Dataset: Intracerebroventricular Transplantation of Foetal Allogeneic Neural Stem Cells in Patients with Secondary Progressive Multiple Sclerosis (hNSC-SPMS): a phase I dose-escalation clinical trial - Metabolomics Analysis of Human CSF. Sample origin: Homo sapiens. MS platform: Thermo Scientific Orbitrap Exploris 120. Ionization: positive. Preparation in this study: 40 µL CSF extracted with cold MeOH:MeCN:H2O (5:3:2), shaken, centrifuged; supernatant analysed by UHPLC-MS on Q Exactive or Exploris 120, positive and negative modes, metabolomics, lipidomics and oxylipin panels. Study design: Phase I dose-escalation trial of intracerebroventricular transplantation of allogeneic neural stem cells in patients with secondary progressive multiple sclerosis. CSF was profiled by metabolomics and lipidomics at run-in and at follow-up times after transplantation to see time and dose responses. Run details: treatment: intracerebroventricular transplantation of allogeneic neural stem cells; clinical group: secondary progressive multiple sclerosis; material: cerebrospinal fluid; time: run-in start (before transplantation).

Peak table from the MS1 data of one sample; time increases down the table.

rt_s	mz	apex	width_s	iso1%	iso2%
110	84.044	3.9e5	9	-	-
110	211.130	3.4e5	1	-	-
110	361.222	2.9e5	85	-	-
110	99.014	2.9e5	4	-	-
110	171.138	2.6e5	2	-	-
110	102.055	2.2e5	7	-	-
110	192.976	2.1e5	7	-	-
110	829.947	1.5e5	1	-	-
110	347.168	1.5e5	2	-	-
110	183.102	1.4e5	3	-	-
110	128.071	1.2e5	10	-	-
110	269.138	1.1e5	72	-	-
110	804.684	8.9e4	2	-	-
110	147.031	8.7e4	4	-	-
110	115.039	8.4e4	5	-	-
110	213.076	7.8e4	8	-	-
110	84.081	7.4e4	5	-	-
110	561.128	6.8e4	1	-	-
110	210.110	8.0e5	1	-	-
110	170.118	7.4e5	1	-	-
110	213.110	3.7e5	1	-	-
110	190.979	3.4e5	7	-	-
110	115.076	3.1e5	1	-	-
110	101.060	1.9e5	2	-	-
110	282.279	7.3e4	85	-	-
111	259.115	5.5e5	1	-	-
111	385.220	5.2e5	2	-	-
111	363.238	4.1e5	1	-	-
111	257.099	3.1e5	2	-	-
111	252.157	2.9e5	1	-	-
111	269.172	2.7e5	1	-	-
111	169.085	1.8e5	2	-	-
111	90.008	1.7e5	2	-	-
111	139.075	1.2e5	2	-	-
111	255.156	1.0e5	3	-	-
111	255.120	1.0e5	3	-	-
111	185.080	9.8e4	4	-	-
111	111.039	8.3e4	4	-	-
111	213.142	5.8e5	2	-	-
111	267.180	5.1e5	1	-	-
111	259.151	4.6e5	1	-	-
111	110.522	3.8e5	2	-	-
111	448.291	1.2e5	4	-	-
111	169.086	1.1e5	6	-	-
111	160.079	1.7e5	1	-	-
111	115.964	1.5e5	8	-	-
111	267.120	1.3e5	2	-	-
111	157.086	8.6e4	4	-	-
111	237.221	7.0e4	8	-	-
111	317.157	1.8e5	1	-	-
111	209.128	1.4e5	2	-	-
111	237.110	1.4e5	3	-	-
111	766.981	9.8e4	2	-	-
111	112.520	7.4e4	6	-	-
111	411.094	7.1e4	5	-	-
112	102.034	3.8e5	11	-	-
112	209.115	1.1e5	4	-	-
112	73.065	9.2e4	3	-	-
112	295.115	7.2e4	5	-	-
112	158.986	6.2e4	8	-	-
112	356.228	8.5e5	1	-	-
112	301.116	5.3e5	1	-	-
112	245.129	4.7e5	2	-	-
112	98.014	2.7e5	63	-	-
112	123.081	1.9e5	1	-	-
112	257.168	1.9e5	2	-	-
112	862.854	8.2e4	3	-	-
112	145.035	5.2e4	4	-	-
112	111.519	3.6e5	13	-	-
112	243.120	2.7e5	1	-	-
112	221.078	1.5e5	1	-	-
112	113.017	1.2e5	13	-	-
112	185.154	6.2e4	2	-	-
113	279.097	6.9e5	1	-	-
113	149.117	6.2e5	1	-	-
113	90.008	1.9e5	3	-	-
113	862.978	1.2e5	3	-	-
113	112.520	8.6e4	2	-	-
113	863.106	6.0e4	2	-	-
113	143.107	5.4e4	13	-	-
113	212.126	7.3e5	1	-	-
113	329.160	6.9e5	85	18	-
113	210.089	3.7e5	2	-	-
113	217.191	3.6e5	1	-	-
113	100.076	2.7e5	15	-	-
113	301.126	2.1e5	2	-	-
113	236.126	1.9e5	2	-	-
113	199.096	7.5e4	3	-	-
113	175.090	6.3e4	17	-	-
113	285.242	5.8e4	8	-	-
113	187.126	5.8e4	14	-	-
113	287.146	5.3e5	1	-	-
113	94.045	3.2e5	10	-	-
113	154.556	2.2e5	1	-	-
113	235.094	2.1e5	3	-	-
113	272.058	2.0e5	1	-	-
113	137.096	2.0e5	2	-	-
113	114.017	1.9e5	9	-	-
113	93.504	1.6e5	8	-	-
113	103.508	1.5e5	6	-	-
